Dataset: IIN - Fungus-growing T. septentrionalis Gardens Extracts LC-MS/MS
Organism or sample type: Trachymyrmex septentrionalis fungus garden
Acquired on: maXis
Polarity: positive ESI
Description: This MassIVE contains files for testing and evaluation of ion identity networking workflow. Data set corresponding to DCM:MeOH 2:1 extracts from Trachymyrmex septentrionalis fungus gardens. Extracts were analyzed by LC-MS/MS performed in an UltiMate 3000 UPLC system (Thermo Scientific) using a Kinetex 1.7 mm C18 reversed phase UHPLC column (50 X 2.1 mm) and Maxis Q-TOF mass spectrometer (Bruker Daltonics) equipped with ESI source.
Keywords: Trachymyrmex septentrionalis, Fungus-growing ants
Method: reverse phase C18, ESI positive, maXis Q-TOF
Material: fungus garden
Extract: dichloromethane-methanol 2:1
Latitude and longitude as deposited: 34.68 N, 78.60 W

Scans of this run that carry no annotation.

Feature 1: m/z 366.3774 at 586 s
| m/z | rel. int. |
|---|---|
| 97.0999 | 7 |
| 121.0913 | 5 |
| 143.0826 | 5 |
| 158.1355 | 8 |
| 184.1632 | 5 |
| 215.1154 | 6 |
| 226.1381 | 4 |
| 271.0415 | 4 |
| 282.2690 | 6 |
| 284.2923 | 100 |
| 285.0016 | 4 |
| 285.2894 | 24 |
| 286.3082 | 7 |
| 287.3065 | 7 |
| 310.1944 | 3 |
| 326.0758 | 5 |
| 364.3441 | 5 |

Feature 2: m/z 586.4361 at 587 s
| m/z | rel. int. |
|---|---|
| 147.1219 | 3 |
| 167.9993 | 4 |
| 223.1352 | 4 |
| 246.1205 | 4 |
| 306.0993 | 6 |
| 362.1814 | 22 |
| 363.1767 | 8 |
| 418.2470 | 38 |
| 419.2478 | 10 |
| 474.3074 | 100 |
| 475.3109 | 31 |
| 476.3062 | 8 |
| 530.3697 | 26 |
| 530.4455 | 3 |
| 531.3737 | 11 |
| 532.3425 | 4 |
| 557.9918 | 4 |
| 583.2877 | 3 |

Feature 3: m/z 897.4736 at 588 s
| m/z | rel. int. |
|---|---|
| 107.0490 | 10 |
| 149.0556 | 11 |
| 163.1129 | 20 |
| 205.1181 | 12 |
| 205.1366 | 8 |
| 415.1629 | 17 |
| 472.2217 | 10 |
| 479.8807 | 9 |
| 563.2386 | 100 |
| 564.2433 | 19 |
| 619.2982 | 74 |
| 620.2795 | 23 |
| 620.3467 | 23 |
| 675.3549 | 48 |
| 676.3599 | 25 |
| 729.3205 | 10 |
| 731.4427 | 9 |
| 732.4371 | 15 |

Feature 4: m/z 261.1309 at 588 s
| m/z | rel. int. |
|---|---|
| 167.1665 | 4 |
| 190.8730 | 10 |
| 203.1956 | 9 |
| 205.1110 | 18 |
| 261.1320 | 100 |

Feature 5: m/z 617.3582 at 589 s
| m/z | rel. int. |
|---|---|
| 149.0613 | 38 |
| 219.1785 | 84 |
| 219.2158 | 32 |
| 220.1804 | 45 |
| 253.0630 | 32 |
| 261.1914 | 41 |
| 289.1383 | 33 |
| 317.2540 | 34 |
| 333.1212 | 49 |
| 351.1239 | 100 |
| 351.1597 | 35 |
| 455.9867 | 28 |
| 539.9654 | 34 |
| 552.2180 | 33 |
| 572.4116 | 39 |
| 615.3463 | 89 |
| 615.5078 | 45 |
| 615.5811 | 47 |

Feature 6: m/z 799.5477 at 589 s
| m/z | rel. int. |
|---|---|
| 97.0179 | 14 |
| 122.0608 | 12 |
| 178.0740 | 12 |
| 195.0327 | 16 |
| 214.0591 | 13 |
| 223.1877 | 14 |
| 229.0815 | 18 |
| 231.1002 | 14 |
| 447.3130 | 12 |
| 525.3870 | 12 |
| 564.5100 | 13 |
| 705.5140 | 100 |
| 705.5733 | 29 |
| 706.5196 | 72 |
| 707.5223 | 32 |
| 707.5743 | 12 |
| 797.0624 | 12 |
| 797.8699 | 14 |

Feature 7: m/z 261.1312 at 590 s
| m/z | rel. int. |
|---|---|
| 121.9923 | 9 |
| 148.0938 | 6 |
| 172.8726 | 10 |
| 198.1080 | 6 |
| 216.1120 | 5 |
| 217.1031 | 6 |
| 227.1163 | 7 |
| 261.1320 | 100 |

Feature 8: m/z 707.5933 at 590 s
| m/z | rel. int. |
|---|---|
| 112.1206 | 19 |
| 115.0887 | 100 |
| 133.1073 | 17 |
| 153.1283 | 14 |
| 174.0771 | 14 |
| 375.3012 | 17 |
| 393.3046 | 22 |
| 393.3422 | 24 |
| 394.2735 | 22 |
| 396.4177 | 15 |
| 411.3241 | 37 |
| 412.3330 | 19 |
| 412.3541 | 20 |
| 429.3195 | 48 |
| 563.5181 | 70 |
| 564.5062 | 40 |
| 704.5746 | 14 |
| 707.5850 | 32 |

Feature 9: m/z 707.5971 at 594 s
| m/z | rel. int. |
|---|---|
| 115.0878 | 100 |
| 121.0990 | 22 |
| 348.2804 | 17 |
| 365.3268 | 18 |
| 375.3087 | 32 |
| 376.2712 | 25 |
| 393.3131 | 41 |
| 394.3184 | 20 |
| 411.3195 | 63 |
| 411.3754 | 29 |
| 412.3215 | 38 |
| 429.3357 | 34 |
| 563.5139 | 79 |
| 564.5018 | 45 |
| 565.5211 | 16 |
| 590.4940 | 18 |
| 690.5795 | 15 |
| 703.5386 | 21 |

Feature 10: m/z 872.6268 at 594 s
| m/z | rel. int. |
|---|---|
| 109.0801 | 7 |
| 138.0614 | 5 |
| 283.2951 | 6 |
| 305.0107 | 6 |
| 316.1561 | 6 |
| 323.1443 | 6 |
| 360.1446 | 7 |
| 362.0992 | 6 |
| 362.1540 | 11 |
| 378.2845 | 7 |
| 380.1752 | 6 |
| 413.2695 | 5 |
| 651.3900 | 5 |
| 751.8335 | 6 |
| 771.7408 | 5 |
| 812.6068 | 10 |
| 870.6393 | 12 |
| 872.6349 | 100 |

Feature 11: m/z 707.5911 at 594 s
| m/z | rel. int. |
|---|---|
| 115.0888 | 100 |
| 135.1196 | 18 |
| 137.0665 | 14 |
| 141.0678 | 12 |
| 174.0792 | 12 |
| 239.2329 | 16 |
| 282.2936 | 13 |
| 375.3034 | 24 |
| 393.2992 | 14 |
| 411.3247 | 77 |
| 412.3062 | 19 |
| 429.3386 | 25 |
| 430.3399 | 21 |
| 563.5112 | 70 |
| 564.5154 | 42 |
| 565.5305 | 16 |
| 704.5645 | 44 |
| 707.5912 | 47 |

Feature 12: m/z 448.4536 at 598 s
| m/z | rel. int. |
|---|---|
| 95.0889 | 30 |
| 100.1165 | 25 |
| 111.0794 | 13 |
| 119.9700 | 17 |
| 125.1292 | 22 |
| 128.1064 | 14 |
| 135.1185 | 18 |
| 142.1240 | 20 |
| 177.1550 | 20 |
| 239.1715 | 18 |
| 242.2883 | 19 |
| 243.2066 | 14 |
| 294.2701 | 14 |
| 366.2417 | 14 |
| 366.3773 | 17 |
| 400.2288 | 16 |
| 446.3039 | 23 |
| 448.4496 | 100 |

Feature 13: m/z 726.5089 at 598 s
| m/z | rel. int. |
|---|---|
| 120.9743 | 19 |
| 137.0556 | 29 |
| 164.0049 | 100 |
| 235.0829 | 21 |
| 239.2496 | 21 |
| 342.2316 | 24 |
| 387.0786 | 21 |
| 429.2542 | 27 |
| 563.4852 | 56 |
| 564.5096 | 30 |
| 585.3951 | 20 |
| 585.5162 | 33 |
| 589.5319 | 33 |
| 603.5341 | 22 |
| 625.5060 | 27 |
| 683.4548 | 24 |
| 685.4541 | 20 |
| 726.5120 | 73 |

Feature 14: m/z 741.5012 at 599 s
| m/z | rel. int. |
|---|---|
| 120.9660 | 32 |
| 124.0871 | 32 |
| 164.0071 | 98 |
| 164.0322 | 48 |
| 170.9673 | 27 |
| 171.9632 | 30 |
| 194.9948 | 37 |
| 262.1409 | 27 |
| 369.2106 | 28 |
| 577.5161 | 75 |
| 599.4816 | 28 |
| 603.5266 | 100 |
| 697.4625 | 59 |
| 738.8499 | 76 |
| 739.1779 | 66 |
| 739.4802 | 87 |
| 739.5104 | 76 |
| 739.7598 | 30 |

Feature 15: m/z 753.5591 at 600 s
| m/z | rel. int. |
|---|---|
| 101.0685 | 34 |
| 120.9707 | 58 |
| 164.0100 | 60 |
| 194.9987 | 100 |
| 234.0674 | 25 |
| 294.1565 | 31 |
| 299.2606 | 27 |
| 327.2833 | 24 |
| 483.1960 | 29 |
| 483.2873 | 91 |
| 500.2313 | 27 |
| 511.3131 | 48 |
| 511.3434 | 38 |
| 512.3170 | 32 |
| 591.5255 | 33 |
| 711.3300 | 26 |
| 711.4580 | 47 |
| 711.4936 | 31 |

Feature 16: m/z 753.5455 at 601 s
| m/z | rel. int. |
|---|---|
| 109.1079 | 3 |
| 145.0330 | 4 |
| 164.0087 | 20 |
| 195.0059 | 8 |
| 201.0696 | 3 |
| 281.2970 | 3 |
| 327.2783 | 4 |
| 461.3075 | 4 |
| 483.2820 | 19 |
| 484.2957 | 8 |
| 489.3416 | 5 |
| 511.3001 | 5 |
| 512.3150 | 5 |
| 563.4884 | 4 |
| 589.5333 | 5 |
| 591.5256 | 7 |
| 614.5069 | 5 |
| 753.5452 | 100 |

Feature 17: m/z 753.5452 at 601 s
| m/z | rel. int. |
|---|---|
| 110.1027 | 36 |
| 120.9662 | 48 |
| 163.9971 | 89 |
| 194.9967 | 49 |
| 483.2585 | 86 |
| 483.2916 | 100 |
| 484.3150 | 62 |
| 485.2977 | 41 |
| 496.9731 | 37 |
| 511.2300 | 45 |
| 511.3127 | 84 |
| 511.3665 | 54 |
| 564.5081 | 35 |
| 591.5085 | 39 |
| 592.5278 | 53 |
| 611.4888 | 43 |
| 613.4808 | 46 |
| 751.5358 | 40 |

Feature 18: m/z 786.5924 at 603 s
| m/z | rel. int. |
|---|---|
| 145.0203 | 27 |
| 146.9942 | 28 |
| 195.0034 | 37 |
| 257.1231 | 26 |
| 282.1233 | 27 |
| 370.1195 | 26 |
| 451.2721 | 25 |
| 455.2419 | 30 |
| 567.3756 | 26 |
| 669.5339 | 31 |
| 674.4614 | 38 |
| 675.4763 | 29 |
| 691.3838 | 31 |
| 725.5170 | 38 |
| 742.4784 | 26 |
| 784.1355 | 40 |
| 784.5366 | 100 |
| 784.5936 | 44 |

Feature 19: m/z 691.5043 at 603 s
| m/z | rel. int. |
|---|---|
| 95.0812 | 10 |
| 137.0710 | 17 |
| 173.0937 | 8 |
| 221.0753 | 9 |
| 377.2751 | 10 |
| 378.2905 | 9 |
| 391.2990 | 8 |
| 465.2385 | 11 |
| 576.5095 | 8 |
| 577.3849 | 29 |
| 578.3727 | 11 |
| 579.3807 | 19 |
| 579.4202 | 10 |
| 580.3956 | 9 |
| 687.5670 | 18 |
| 688.5887 | 15 |
| 689.5049 | 57 |
| 691.5037 | 100 |

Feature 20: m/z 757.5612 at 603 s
| m/z | rel. int. |
|---|---|
| 97.1098 | 11 |
| 134.1530 | 11 |
| 164.0032 | 12 |
| 166.0168 | 11 |
| 195.0060 | 59 |
| 279.2785 | 14 |
| 282.1230 | 11 |
| 433.2246 | 11 |
| 439.1818 | 11 |
| 516.3976 | 11 |
| 563.5089 | 12 |
| 591.5538 | 17 |
| 618.5420 | 20 |
| 680.1804 | 11 |
| 754.5609 | 26 |
| 755.5114 | 36 |
| 755.5551 | 19 |
| 757.5704 | 100 |

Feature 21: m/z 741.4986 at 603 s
| m/z | rel. int. |
|---|---|
| 95.0875 | 31 |
| 120.9674 | 57 |
| 164.0032 | 37 |
| 195.0075 | 58 |
| 239.0872 | 28 |
| 240.8821 | 31 |
| 339.2912 | 46 |
| 549.4897 | 39 |
| 577.5038 | 41 |
| 603.5423 | 37 |
| 622.4295 | 31 |
| 697.4506 | 35 |
| 738.5045 | 43 |
| 738.8381 | 76 |
| 738.9001 | 31 |
| 739.1582 | 62 |
| 739.4366 | 35 |
| 739.5009 | 100 |

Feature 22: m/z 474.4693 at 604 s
| m/z | rel. int. |
|---|---|
| 95.0868 | 82 |
| 121.0047 | 70 |
| 133.9628 | 84 |
| 135.1183 | 100 |
| 137.1276 | 57 |
| 154.9865 | 74 |
| 165.0827 | 100 |
| 176.9931 | 70 |
| 182.1438 | 61 |
| 193.1542 | 64 |
| 210.2142 | 64 |
| 252.2189 | 69 |
| 280.2654 | 61 |
| 349.2227 | 84 |
| 375.3633 | 58 |
| 392.3757 | 78 |
| 392.3964 | 76 |
| 472.3580 | 70 |

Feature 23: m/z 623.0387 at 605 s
| m/z | rel. int. |
|---|---|
| 269.9539 | 9 |
| 289.9449 | 10 |
| 311.9637 | 10 |
| 331.9617 | 15 |
| 333.9467 | 9 |
| 351.3044 | 10 |
| 351.9502 | 10 |
| 351.9757 | 8 |
| 373.9565 | 9 |
| 393.9692 | 21 |
| 413.9730 | 17 |
| 415.9655 | 18 |
| 455.9814 | 14 |
| 475.9889 | 25 |
| 477.9834 | 38 |
| 539.9995 | 100 |
| 541.0126 | 19 |
| 558.0177 | 37 |

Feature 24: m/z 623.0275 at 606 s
| m/z | rel. int. |
|---|---|
| 125.9865 | 10 |
| 289.9296 | 15 |
| 289.9509 | 9 |
| 292.9400 | 9 |
| 331.9507 | 17 |
| 352.9447 | 10 |
| 393.9743 | 26 |
| 413.9669 | 22 |
| 415.9660 | 14 |
| 456.0016 | 31 |
| 476.0020 | 21 |
| 477.9529 | 23 |
| 477.9918 | 43 |
| 539.9995 | 88 |
| 541.0131 | 15 |
| 557.9760 | 15 |
| 558.0177 | 39 |
| 623.0208 | 100 |

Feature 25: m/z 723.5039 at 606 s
| m/z | rel. int. |
|---|---|
| 120.9655 | 26 |
| 164.0066 | 34 |
| 237.1311 | 14 |
| 327.0616 | 14 |
| 444.2028 | 19 |
| 495.3141 | 13 |
| 504.3866 | 14 |
| 550.4957 | 13 |
| 563.5012 | 28 |
| 564.5135 | 18 |
| 583.3469 | 58 |
| 584.3491 | 20 |
| 585.4486 | 16 |
| 626.4770 | 27 |
| 682.5466 | 13 |
| 683.4163 | 100 |
| 684.4023 | 43 |
| 723.5044 | 92 |

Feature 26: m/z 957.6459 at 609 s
| m/z | rel. int. |
|---|---|
| 131.0839 | 80 |
| 233.1854 | 80 |
| 248.2501 | 60 |
| 307.2291 | 68 |
| 307.2662 | 65 |
| 308.2255 | 64 |
| 308.2870 | 54 |
| 345.1113 | 98 |
| 356.1910 | 97 |
| 369.3367 | 54 |
| 373.9571 | 49 |
| 480.3336 | 62 |
| 647.3630 | 100 |
| 673.2855 | 54 |
| 723.5389 | 81 |
| 788.5711 | 62 |
| 885.6613 | 79 |
| 955.4989 | 52 |

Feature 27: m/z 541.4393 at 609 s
| m/z | rel. int. |
|---|---|
| 101.0623 | 7 |
| 115.9586 | 5 |
| 198.9249 | 5 |
| 243.1418 | 5 |
| 261.0892 | 5 |
| 261.1211 | 33 |
| 282.2738 | 4 |
| 286.9857 | 4 |
| 401.2178 | 5 |
| 401.2757 | 100 |
| 402.2786 | 14 |
| 403.2620 | 6 |
| 442.2843 | 5 |
| 442.3199 | 5 |
| 499.3127 | 4 |
| 539.4243 | 8 |
| 539.4939 | 6 |
| 541.4345 | 81 |

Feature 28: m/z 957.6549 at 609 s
| m/z | rel. int. |
|---|---|
| 221.1212 | 26 |
| 301.2634 | 27 |
| 307.2725 | 29 |
| 340.9266 | 28 |
| 352.3455 | 45 |
| 366.2619 | 36 |
| 443.2245 | 35 |
| 476.0148 | 26 |
| 592.3812 | 37 |
| 593.4382 | 27 |
| 645.3641 | 100 |
| 659.3100 | 27 |
| 739.3373 | 29 |
| 766.4662 | 30 |
| 791.3373 | 26 |
| 945.4544 | 28 |
| 951.8715 | 28 |
| 955.6630 | 31 |

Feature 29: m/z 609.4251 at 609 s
| m/z | rel. int. |
|---|---|
| 117.9419 | 15 |
| 163.1533 | 18 |
| 167.0549 | 14 |
| 173.1370 | 18 |
| 194.0669 | 16 |
| 225.2479 | 17 |
| 239.1032 | 13 |
| 240.0779 | 17 |
| 264.0280 | 14 |
| 281.0511 | 15 |
| 287.1496 | 17 |
| 301.0422 | 16 |
| 353.2760 | 17 |
| 369.3439 | 46 |
| 441.0401 | 15 |
| 534.4554 | 13 |
| 607.4045 | 29 |
| 609.4213 | 100 |

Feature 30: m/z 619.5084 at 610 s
| m/z | rel. int. |
|---|---|
| 101.0717 | 23 |
| 248.9258 | 20 |
| 292.9385 | 15 |
| 311.9488 | 18 |
| 331.9386 | 24 |
| 351.9629 | 15 |
| 393.9712 | 22 |
| 394.0018 | 23 |
| 413.9948 | 25 |
| 414.9720 | 17 |
| 415.9659 | 21 |
| 475.9892 | 28 |
| 477.9544 | 21 |
| 478.0042 | 45 |
| 540.0133 | 100 |
| 540.9901 | 19 |
| 558.0212 | 35 |
| 617.4821 | 22 |

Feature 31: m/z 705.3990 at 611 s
| m/z | rel. int. |
|---|---|
| 95.0793 | 6 |
| 115.0843 | 8 |
| 137.0607 | 18 |
| 245.1118 | 8 |
| 286.1320 | 10 |
| 304.1564 | 9 |
| 322.1548 | 9 |
| 375.2881 | 5 |
| 411.3043 | 11 |
| 429.3215 | 8 |
| 434.2701 | 6 |
| 462.2707 | 8 |
| 563.4731 | 15 |
| 564.4934 | 5 |
| 589.4631 | 7 |
| 685.5414 | 6 |
| 703.5532 | 42 |
| 705.3917 | 100 |

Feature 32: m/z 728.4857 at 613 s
| m/z | rel. int. |
|---|---|
| 120.9671 | 16 |
| 164.0095 | 14 |
| 236.1347 | 16 |
| 253.0797 | 13 |
| 453.2193 | 17 |
| 479.2345 | 13 |
| 557.2850 | 17 |
| 558.2687 | 15 |
| 579.3506 | 13 |
| 580.3520 | 19 |
| 585.4774 | 17 |
| 586.4811 | 14 |
| 589.5038 | 15 |
| 605.3785 | 21 |
| 683.4204 | 100 |
| 684.4228 | 49 |
| 685.4405 | 20 |
| 726.5075 | 16 |

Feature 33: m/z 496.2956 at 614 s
| m/z | rel. int. |
|---|---|
| 95.0890 | 23 |
| 104.9516 | 18 |
| 109.1043 | 19 |
| 168.9818 | 18 |
| 218.9863 | 28 |
| 219.9944 | 21 |
| 220.9982 | 18 |
| 236.9877 | 100 |
| 237.0115 | 43 |
| 256.9980 | 29 |
| 278.9931 | 18 |
| 299.2486 | 23 |
| 311.0189 | 35 |
| 340.0802 | 18 |
| 340.1446 | 28 |
| 369.3440 | 20 |
| 462.3082 | 19 |
| 462.3354 | 21 |

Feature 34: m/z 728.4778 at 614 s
| m/z | rel. int. |
|---|---|
| 135.1060 | 14 |
| 137.0803 | 18 |
| 237.0730 | 14 |
| 453.2161 | 19 |
| 479.2498 | 33 |
| 557.2817 | 31 |
| 563.5023 | 14 |
| 579.3517 | 24 |
| 580.3484 | 18 |
| 585.4864 | 14 |
| 589.5106 | 19 |
| 605.3467 | 28 |
| 605.3801 | 17 |
| 683.4185 | 100 |
| 684.4139 | 56 |
| 685.4151 | 31 |
| 726.5087 | 35 |
| 728.4841 | 17 |

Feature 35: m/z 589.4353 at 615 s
| m/z | rel. int. |
|---|---|
| 117.9549 | 44 |
| 121.9498 | 42 |
| 217.1644 | 20 |
| 235.0465 | 45 |
| 245.0736 | 34 |
| 284.2581 | 35 |
| 309.1232 | 100 |
| 310.1090 | 27 |
| 354.3414 | 31 |
| 390.3288 | 38 |
| 438.9632 | 37 |
| 449.2669 | 85 |
| 450.2900 | 86 |
| 459.4166 | 31 |
| 548.9778 | 24 |
| 586.5021 | 23 |
| 587.4798 | 25 |
| 587.5225 | 28 |

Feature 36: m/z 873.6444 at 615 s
| m/z | rel. int. |
|---|---|
| 137.0649 | 8 |
| 183.0650 | 6 |
| 290.8742 | 5 |
| 292.1662 | 6 |
| 351.2795 | 5 |
| 428.9145 | 5 |
| 607.1117 | 7 |
| 617.3811 | 7 |
| 658.4918 | 4 |
| 703.4575 | 4 |
| 703.5691 | 11 |
| 705.4584 | 5 |
| 709.5315 | 5 |
| 761.4120 | 5 |
| 788.0173 | 4 |
| 870.5703 | 6 |
| 870.7641 | 4 |
| 873.6397 | 100 |

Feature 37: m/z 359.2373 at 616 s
| m/z | rel. int. |
|---|---|
| 117.9536 | 12 |
| 126.9973 | 14 |
| 163.0951 | 12 |
| 231.0145 | 7 |
| 245.9846 | 10 |
| 261.0265 | 11 |
| 329.1764 | 14 |
| 359.2390 | 100 |

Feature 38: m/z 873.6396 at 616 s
| m/z | rel. int. |
|---|---|
| 98.9787 | 9 |
| 137.0710 | 8 |
| 188.9938 | 8 |
| 197.0862 | 8 |
| 266.9209 | 8 |
| 363.3401 | 8 |
| 420.4202 | 8 |
| 445.4132 | 8 |
| 447.2969 | 10 |
| 483.3237 | 8 |
| 496.7995 | 9 |
| 507.3272 | 9 |
| 703.5447 | 16 |
| 704.5599 | 8 |
| 707.5969 | 10 |
| 870.6695 | 8 |
| 871.6122 | 13 |
| 873.6395 | 100 |

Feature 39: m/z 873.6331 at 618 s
| m/z | rel. int. |
|---|---|
| 209.9923 | 7 |
| 215.9496 | 6 |
| 229.9570 | 6 |
| 245.1308 | 9 |
| 263.0639 | 7 |
| 275.1106 | 6 |
| 412.3238 | 6 |
| 511.2610 | 8 |
| 575.5109 | 6 |
| 662.4327 | 8 |
| 686.1086 | 7 |
| 699.4105 | 6 |
| 704.5342 | 6 |
| 705.3312 | 6 |
| 735.5516 | 6 |
| 870.9248 | 9 |
| 871.6897 | 6 |
| 873.6287 | 100 |

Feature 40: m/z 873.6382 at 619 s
| m/z | rel. int. |
|---|---|
| 197.0863 | 13 |
| 245.0712 | 10 |
| 284.8002 | 12 |
| 351.9662 | 11 |
| 413.2411 | 9 |
| 444.3769 | 10 |
| 566.9395 | 11 |
| 653.4790 | 12 |
| 656.9544 | 12 |
| 685.4625 | 10 |
| 703.5782 | 13 |
| 704.5447 | 13 |
| 704.5922 | 10 |
| 816.6395 | 13 |
| 869.7222 | 12 |
| 870.7209 | 11 |
| 871.6269 | 17 |
| 873.6269 | 100 |

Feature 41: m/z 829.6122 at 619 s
| m/z | rel. int. |
|---|---|
| 137.0697 | 16 |
| 157.0551 | 12 |
| 158.0228 | 10 |
| 164.1085 | 12 |
| 165.1390 | 12 |
| 221.0761 | 10 |
| 226.9487 | 10 |
| 241.0473 | 14 |
| 251.2521 | 10 |
| 269.9693 | 14 |
| 366.1534 | 10 |
| 487.4828 | 10 |
| 548.9750 | 9 |
| 665.5464 | 9 |
| 705.4894 | 9 |
| 726.4769 | 11 |
| 791.4028 | 10 |
| 829.6014 | 100 |

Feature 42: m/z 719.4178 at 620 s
| m/z | rel. int. |
|---|---|
| 124.9420 | 12 |
| 179.1721 | 12 |
| 180.0121 | 12 |
| 194.9976 | 23 |
| 234.9794 | 12 |
| 439.2046 | 13 |
| 495.2523 | 66 |
| 496.2573 | 13 |
| 551.3194 | 94 |
| 578.5360 | 14 |
| 607.3791 | 41 |
| 608.3815 | 15 |
| 639.4531 | 12 |
| 663.4679 | 40 |
| 716.4665 | 14 |
| 717.4475 | 22 |
| 717.5404 | 15 |
| 719.4229 | 100 |

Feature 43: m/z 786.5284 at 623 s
| m/z | rel. int. |
|---|---|
| 123.0973 | 16 |
| 124.0894 | 100 |
| 125.0867 | 43 |
| 153.1401 | 5 |
| 439.1951 | 5 |
| 495.2624 | 16 |
| 495.2863 | 15 |
| 496.2086 | 4 |
| 496.2747 | 8 |
| 551.3289 | 12 |
| 552.3033 | 5 |
| 552.3332 | 5 |
| 607.3840 | 7 |
| 608.3837 | 5 |
| 652.4254 | 5 |
| 663.4594 | 6 |
| 664.4393 | 5 |
| 725.5612 | 6 |

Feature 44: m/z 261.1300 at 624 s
| m/z | rel. int. |
|---|---|
| 122.0683 | 89 |
| 189.0828 | 69 |
| 203.8635 | 95 |
| 250.0449 | 36 |
| 259.1279 | 85 |
| 259.1563 | 100 |

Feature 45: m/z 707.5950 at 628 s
| m/z | rel. int. |
|---|---|
| 115.0811 | 23 |
| 393.3039 | 10 |
| 394.2867 | 23 |
| 411.3162 | 25 |
| 429.3264 | 24 |
| 439.1982 | 15 |
| 495.2575 | 69 |
| 496.2680 | 26 |
| 551.3190 | 100 |
| 552.3137 | 35 |
| 563.5053 | 15 |
| 607.3802 | 75 |
| 608.3925 | 18 |
| 663.4421 | 43 |
| 664.4573 | 20 |
| 704.5526 | 13 |
| 705.4318 | 18 |
| 705.5536 | 18 |

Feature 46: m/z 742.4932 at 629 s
| m/z | rel. int. |
|---|---|
| 109.1004 | 28 |
| 120.9702 | 26 |
| 135.1198 | 19 |
| 145.0262 | 22 |
| 167.9955 | 58 |
| 195.0008 | 100 |
| 221.0093 | 20 |
| 267.2043 | 19 |
| 578.5114 | 22 |
| 600.5012 | 35 |
| 697.4542 | 32 |
| 698.4366 | 27 |
| 704.9990 | 23 |
| 738.8478 | 24 |
| 739.1758 | 31 |
| 739.5085 | 31 |
| 740.4825 | 30 |
| 740.5880 | 20 |

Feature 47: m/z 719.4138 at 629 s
| m/z | rel. int. |
|---|---|
| 115.0896 | 12 |
| 149.1342 | 10 |
| 177.1694 | 14 |
| 195.0050 | 27 |
| 281.1059 | 10 |
| 349.1231 | 12 |
| 371.1584 | 16 |
| 441.0930 | 11 |
| 463.2162 | 10 |
| 508.3736 | 17 |
| 577.5252 | 36 |
| 578.5347 | 13 |
| 716.4772 | 14 |
| 716.5229 | 12 |
| 717.4868 | 10 |
| 717.5395 | 12 |
| 717.5773 | 16 |
| 719.4224 | 100 |

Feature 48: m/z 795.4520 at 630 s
| m/z | rel. int. |
|---|---|
| 264.0679 | 8 |
| 317.3654 | 10 |
| 329.0821 | 11 |
| 371.2634 | 10 |
| 490.3100 | 8 |
| 495.3274 | 14 |
| 523.2319 | 9 |
| 529.9816 | 8 |
| 533.0351 | 7 |
| 603.5211 | 7 |
| 648.5735 | 8 |
| 725.5398 | 10 |
| 726.5231 | 13 |
| 733.3865 | 7 |
| 753.3495 | 7 |
| 755.4984 | 10 |
| 793.5028 | 12 |
| 795.4456 | 100 |

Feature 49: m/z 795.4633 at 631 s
| m/z | rel. int. |
|---|---|
| 168.9989 | 5 |
| 195.0251 | 5 |
| 204.0629 | 7 |
| 219.0093 | 5 |
| 307.9711 | 5 |
| 323.1880 | 6 |
| 429.2884 | 7 |
| 607.3795 | 5 |
| 699.4408 | 5 |
| 725.5277 | 10 |
| 726.5406 | 14 |
| 728.5002 | 6 |
| 751.4759 | 5 |
| 778.5331 | 8 |
| 791.4570 | 5 |
| 791.9889 | 5 |
| 793.4746 | 6 |
| 795.4520 | 100 |

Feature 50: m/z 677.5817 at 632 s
| m/z | rel. int. |
|---|---|
| 115.0864 | 100 |
| 116.0655 | 15 |
| 125.0739 | 10 |
| 133.0967 | 18 |
| 141.0678 | 19 |
| 331.2705 | 9 |
| 350.2725 | 16 |
| 367.2946 | 12 |
| 368.2759 | 14 |
| 385.2980 | 31 |
| 395.3097 | 17 |
| 395.3380 | 9 |
| 403.3278 | 13 |
| 538.0120 | 9 |
| 674.5387 | 10 |
| 675.4454 | 11 |
| 675.5140 | 10 |
| 677.5834 | 11 |

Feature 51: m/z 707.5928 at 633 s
| m/z | rel. int. |
|---|---|
| 115.0850 | 100 |
| 116.0677 | 14 |
| 137.0663 | 40 |
| 365.3052 | 14 |
| 394.2988 | 31 |
| 411.3228 | 63 |
| 413.3176 | 15 |
| 429.3299 | 24 |
| 495.2640 | 41 |
| 551.3370 | 33 |
| 563.4637 | 14 |
| 607.3751 | 40 |
| 663.4457 | 19 |
| 703.5463 | 19 |
| 704.5467 | 34 |
| 705.4338 | 31 |
| 705.5015 | 15 |
| 705.5682 | 20 |

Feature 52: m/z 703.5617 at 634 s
| m/z | rel. int. |
|---|---|
| 115.0923 | 6 |
| 133.0783 | 6 |
| 137.0685 | 60 |
| 375.2990 | 8 |
| 393.3105 | 7 |
| 394.2996 | 6 |
| 411.3274 | 9 |
| 429.3293 | 10 |
| 437.1944 | 7 |
| 563.5218 | 10 |
| 564.5012 | 6 |
| 589.4724 | 28 |
| 590.4867 | 14 |
| 685.5283 | 7 |
| 686.5184 | 7 |
| 686.5526 | 10 |
| 687.5392 | 7 |
| 703.5648 | 100 |

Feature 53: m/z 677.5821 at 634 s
| m/z | rel. int. |
|---|---|
| 115.0874 | 100 |
| 116.0644 | 14 |
| 133.0994 | 21 |
| 143.0800 | 14 |
| 263.2408 | 26 |
| 279.2639 | 27 |
| 331.2684 | 21 |
| 349.2944 | 41 |
| 350.2941 | 21 |
| 368.2940 | 16 |
| 377.3240 | 22 |
| 385.3070 | 58 |
| 386.2962 | 25 |
| 403.3178 | 35 |
| 559.4621 | 14 |
| 674.5670 | 14 |
| 675.4070 | 14 |
| 675.5852 | 24 |

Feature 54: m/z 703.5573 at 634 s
| m/z | rel. int. |
|---|---|
| 115.0937 | 10 |
| 124.9328 | 8 |
| 129.1040 | 8 |
| 137.0738 | 78 |
| 138.0798 | 7 |
| 311.2245 | 7 |
| 375.3178 | 9 |
| 394.2940 | 9 |
| 411.3307 | 20 |
| 429.3308 | 7 |
| 449.1993 | 19 |
| 563.5153 | 16 |
| 564.5093 | 13 |
| 590.4938 | 13 |
| 685.5674 | 10 |
| 686.5407 | 18 |
| 701.5750 | 8 |
| 703.5565 | 100 |

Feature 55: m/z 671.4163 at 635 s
| m/z | rel. int. |
|---|---|
| 115.0866 | 14 |
| 141.0569 | 22 |
| 149.0410 | 13 |
| 323.0100 | 14 |
| 385.3042 | 18 |
| 403.3415 | 14 |
| 489.2883 | 12 |
| 538.2786 | 14 |
| 549.5073 | 34 |
| 559.4533 | 12 |
| 572.4880 | 15 |
| 668.5873 | 22 |
| 669.3224 | 18 |
| 669.3583 | 16 |
| 669.4114 | 18 |
| 669.5447 | 19 |
| 669.6221 | 15 |
| 671.4205 | 100 |

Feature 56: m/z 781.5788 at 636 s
| m/z | rel. int. |
|---|---|
| 123.1168 | 5 |
| 198.9744 | 12 |
| 321.2886 | 5 |
| 427.2395 | 6 |
| 455.2519 | 6 |
| 483.2895 | 15 |
| 512.3377 | 9 |
| 539.3569 | 10 |
| 540.2433 | 5 |
| 540.3597 | 7 |
| 576.2703 | 6 |
| 626.5276 | 6 |
| 725.5933 | 6 |
| 758.8760 | 9 |
| 777.9875 | 5 |
| 779.2612 | 5 |
| 779.4526 | 12 |
| 781.5784 | 100 |

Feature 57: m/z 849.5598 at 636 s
| m/z | rel. int. |
|---|---|
| 167.0498 | 6 |
| 189.0071 | 7 |
| 203.1238 | 7 |
| 222.0873 | 8 |
| 378.3002 | 6 |
| 483.2878 | 17 |
| 512.3131 | 6 |
| 538.5096 | 6 |
| 545.9738 | 7 |
| 683.4474 | 6 |
| 781.5821 | 100 |
| 782.5770 | 55 |
| 783.5819 | 12 |
| 803.5721 | 15 |
| 805.6258 | 6 |
| 845.5482 | 7 |
| 846.0346 | 7 |
| 846.5386 | 7 |

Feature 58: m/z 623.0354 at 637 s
| m/z | rel. int. |
|---|---|
| 204.9786 | 14 |
| 288.9493 | 18 |
| 309.9540 | 21 |
| 331.9601 | 20 |
| 351.9648 | 16 |
| 352.9562 | 18 |
| 354.9455 | 13 |
| 371.3381 | 13 |
| 372.9555 | 14 |
| 393.9882 | 31 |
| 415.9800 | 18 |
| 456.0145 | 15 |
| 476.0103 | 19 |
| 478.0028 | 27 |
| 540.0168 | 59 |
| 558.0267 | 46 |
| 583.5964 | 15 |
| 623.0396 | 100 |

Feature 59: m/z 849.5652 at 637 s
| m/z | rel. int. |
|---|---|
| 291.1223 | 16 |
| 305.1172 | 14 |
| 349.3016 | 14 |
| 355.0821 | 15 |
| 380.2696 | 14 |
| 446.3473 | 12 |
| 483.2887 | 23 |
| 539.3472 | 20 |
| 681.5663 | 12 |
| 779.4551 | 12 |
| 779.5070 | 15 |
| 780.4946 | 12 |
| 781.5813 | 100 |
| 782.5416 | 32 |
| 782.5957 | 49 |
| 783.5723 | 17 |
| 783.6287 | 12 |
| 847.6120 | 15 |

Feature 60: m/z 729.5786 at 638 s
| m/z | rel. int. |
|---|---|
| 95.0874 | 19 |
| 120.9630 | 23 |
| 137.0679 | 29 |
| 164.0068 | 20 |
| 196.0937 | 24 |
| 563.4931 | 33 |
| 565.4951 | 20 |
| 586.4896 | 22 |
| 591.5272 | 25 |
| 592.5296 | 18 |
| 683.4426 | 45 |
| 685.4353 | 74 |
| 686.4294 | 74 |
| 725.5170 | 28 |
| 726.5291 | 46 |
| 727.4496 | 22 |
| 727.5231 | 27 |
| 729.5698 | 100 |

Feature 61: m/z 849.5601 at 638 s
| m/z | rel. int. |
|---|---|
| 159.0073 | 11 |
| 259.0658 | 9 |
| 271.0997 | 9 |
| 290.9190 | 11 |
| 350.2179 | 12 |
| 483.2798 | 19 |
| 514.3318 | 14 |
| 560.4660 | 9 |
| 579.3672 | 9 |
| 580.2397 | 12 |
| 610.9463 | 9 |
| 718.5676 | 9 |
| 768.8922 | 10 |
| 781.5676 | 100 |
| 782.6053 | 11 |
| 783.5521 | 21 |
| 831.8686 | 14 |
| 847.6656 | 10 |

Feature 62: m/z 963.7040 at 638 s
| m/z | rel. int. |
|---|---|
| 188.0124 | 86 |
| 189.0558 | 74 |
| 213.0185 | 98 |
| 248.8620 | 67 |
| 309.2712 | 49 |
| 401.1226 | 60 |
| 441.9633 | 100 |
| 588.3301 | 100 |
| 671.0380 | 53 |
| 687.9277 | 68 |
| 736.5100 | 51 |
| 768.4808 | 67 |
| 843.9495 | 52 |
| 859.2518 | 66 |
| 919.2736 | 75 |
| 925.5358 | 48 |
| 960.1915 | 74 |
| 961.6652 | 82 |

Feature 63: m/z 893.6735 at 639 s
| m/z | rel. int. |
|---|---|
| 115.9599 | 68 |
| 117.9694 | 87 |
| 218.0955 | 90 |
| 227.0276 | 66 |
| 248.2116 | 100 |
| 291.0555 | 65 |
| 304.9965 | 57 |
| 463.2439 | 65 |
| 507.3470 | 56 |
| 597.0177 | 99 |
| 602.6744 | 80 |
| 640.3799 | 53 |
| 698.5641 | 80 |
| 727.4902 | 57 |
| 761.6136 | 56 |
| 811.4312 | 74 |
| 821.5030 | 60 |
| 854.6727 | 79 |

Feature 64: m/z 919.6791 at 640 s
| m/z | rel. int. |
|---|---|
| 149.0380 | 3 |
| 294.1245 | 3 |
| 309.2401 | 3 |
| 309.2963 | 5 |
| 311.1162 | 6 |
| 353.2769 | 3 |
| 385.1939 | 4 |
| 438.2043 | 4 |
| 455.3032 | 4 |
| 561.2578 | 3 |
| 572.4937 | 3 |
| 646.9948 | 3 |
| 668.2975 | 3 |
| 684.9929 | 4 |
| 748.4946 | 4 |
| 750.4705 | 3 |
| 852.5612 | 3 |
| 919.6906 | 100 |

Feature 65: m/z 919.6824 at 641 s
| m/z | rel. int. |
|---|---|
| 115.0719 | 3 |
| 175.1370 | 3 |
| 222.9827 | 2 |
| 265.9629 | 3 |
| 308.0081 | 3 |
| 310.2923 | 2 |
| 315.2099 | 3 |
| 329.1170 | 2 |
| 415.0315 | 2 |
| 449.2054 | 2 |
| 705.4655 | 3 |
| 726.5134 | 3 |
| 751.5389 | 3 |
| 763.4883 | 2 |
| 782.5855 | 4 |
| 784.5070 | 2 |
| 917.2184 | 4 |
| 919.6801 | 100 |

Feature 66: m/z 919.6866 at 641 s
| m/z | rel. int. |
|---|---|
| 115.9620 | 2 |
| 124.0744 | 2 |
| 129.9943 | 3 |
| 264.1680 | 2 |
| 293.1054 | 2 |
| 309.2841 | 3 |
| 371.1679 | 2 |
| 433.2709 | 2 |
| 604.5539 | 2 |
| 639.4560 | 2 |
| 749.4797 | 3 |
| 779.4795 | 2 |
| 781.4826 | 2 |
| 807.5279 | 2 |
| 853.6581 | 2 |
| 903.3502 | 2 |
| 915.7076 | 3 |
| 919.6840 | 100 |

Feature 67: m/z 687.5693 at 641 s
| m/z | rel. int. |
|---|---|
| 115.0874 | 16 |
| 137.0450 | 7 |
| 137.0692 | 29 |
| 318.9955 | 7 |
| 362.3474 | 8 |
| 391.2861 | 13 |
| 415.2892 | 7 |
| 437.2096 | 7 |
| 573.4963 | 17 |
| 574.5093 | 7 |
| 580.9861 | 7 |
| 586.4656 | 7 |
| 606.0095 | 7 |
| 669.5365 | 10 |
| 670.7703 | 7 |
| 685.4301 | 50 |
| 685.5556 | 7 |
| 687.5709 | 100 |

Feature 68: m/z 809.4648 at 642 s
| m/z | rel. int. |
|---|---|
| 121.1331 | 6 |
| 189.0137 | 6 |
| 206.9533 | 6 |
| 210.0759 | 7 |
| 217.0464 | 8 |
| 239.0955 | 7 |
| 245.0086 | 6 |
| 336.9699 | 8 |
| 478.2650 | 6 |
| 547.0505 | 8 |
| 612.2384 | 9 |
| 651.0199 | 7 |
| 670.2941 | 6 |
| 725.4966 | 5 |
| 751.5485 | 10 |
| 764.9618 | 7 |
| 807.5136 | 10 |
| 809.4553 | 100 |

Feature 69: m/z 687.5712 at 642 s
| m/z | rel. int. |
|---|---|
| 107.0735 | 14 |
| 115.0845 | 23 |
| 116.0880 | 27 |
| 121.1047 | 15 |
| 137.0698 | 82 |
| 263.1686 | 14 |
| 390.3520 | 13 |
| 437.1512 | 14 |
| 573.4964 | 16 |
| 574.4966 | 13 |
| 586.5007 | 30 |
| 669.5721 | 14 |
| 670.5497 | 19 |
| 684.5564 | 14 |
| 685.4379 | 100 |
| 685.5406 | 14 |
| 685.6962 | 15 |
| 687.5639 | 49 |

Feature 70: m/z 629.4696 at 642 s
| m/z | rel. int. |
|---|---|
| 115.0886 | 17 |
| 116.0852 | 30 |
| 134.8282 | 16 |
| 203.1704 | 14 |
| 223.0752 | 15 |
| 247.1611 | 17 |
| 256.1216 | 14 |
| 349.1679 | 14 |
| 359.0275 | 16 |
| 433.2737 | 15 |
| 489.3118 | 65 |
| 490.3281 | 32 |
| 491.3219 | 20 |
| 518.4578 | 14 |
| 585.5090 | 18 |
| 627.4037 | 22 |
| 627.7027 | 17 |
| 629.4670 | 100 |

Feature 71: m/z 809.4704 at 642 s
| m/z | rel. int. |
|---|---|
| 163.1049 | 9 |
| 191.1801 | 8 |
| 242.0645 | 8 |
| 249.0520 | 9 |
| 267.1537 | 7 |
| 345.2195 | 7 |
| 347.1967 | 10 |
| 385.1711 | 10 |
| 473.2382 | 9 |
| 531.2854 | 9 |
| 535.9454 | 7 |
| 537.4489 | 7 |
| 675.0704 | 7 |
| 728.4117 | 9 |
| 767.4213 | 7 |
| 807.0444 | 12 |
| 807.5946 | 7 |
| 809.4604 | 100 |

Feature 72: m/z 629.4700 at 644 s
| m/z | rel. int. |
|---|---|
| 115.0878 | 14 |
| 116.0957 | 16 |
| 131.0870 | 14 |
| 169.0403 | 17 |
| 349.1443 | 13 |
| 355.0651 | 21 |
| 370.3158 | 20 |
| 433.2520 | 16 |
| 489.3137 | 82 |
| 490.3143 | 36 |
| 516.2787 | 15 |
| 530.2926 | 15 |
| 588.4284 | 16 |
| 591.3546 | 13 |
| 614.4765 | 13 |
| 627.4257 | 14 |
| 627.5571 | 23 |
| 629.4626 | 100 |

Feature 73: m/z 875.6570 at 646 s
| m/z | rel. int. |
|---|---|
| 121.1033 | 2 |
| 122.0587 | 2 |
| 217.1083 | 2 |
| 248.8525 | 2 |
| 251.0729 | 1 |
| 294.1727 | 2 |
| 356.0948 | 2 |
| 433.0762 | 2 |
| 549.2109 | 2 |
| 580.5549 | 1 |
| 703.5646 | 2 |
| 709.5504 | 2 |
| 747.5771 | 2 |
| 755.3212 | 2 |
| 854.1172 | 1 |
| 872.6326 | 2 |
| 873.0618 | 2 |
| 875.6621 | 100 |

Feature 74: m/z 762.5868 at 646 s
| m/z | rel. int. |
|---|---|
| 163.9999 | 14 |
| 174.1365 | 18 |
| 195.0066 | 16 |
| 210.1264 | 16 |
| 216.1440 | 18 |
| 244.1046 | 15 |
| 334.1755 | 18 |
| 408.1696 | 14 |
| 426.2251 | 27 |
| 427.2150 | 19 |
| 538.2962 | 21 |
| 538.3334 | 27 |
| 650.4508 | 45 |
| 675.2196 | 16 |
| 725.5644 | 15 |
| 759.5107 | 18 |
| 760.5728 | 21 |
| 762.5898 | 100 |
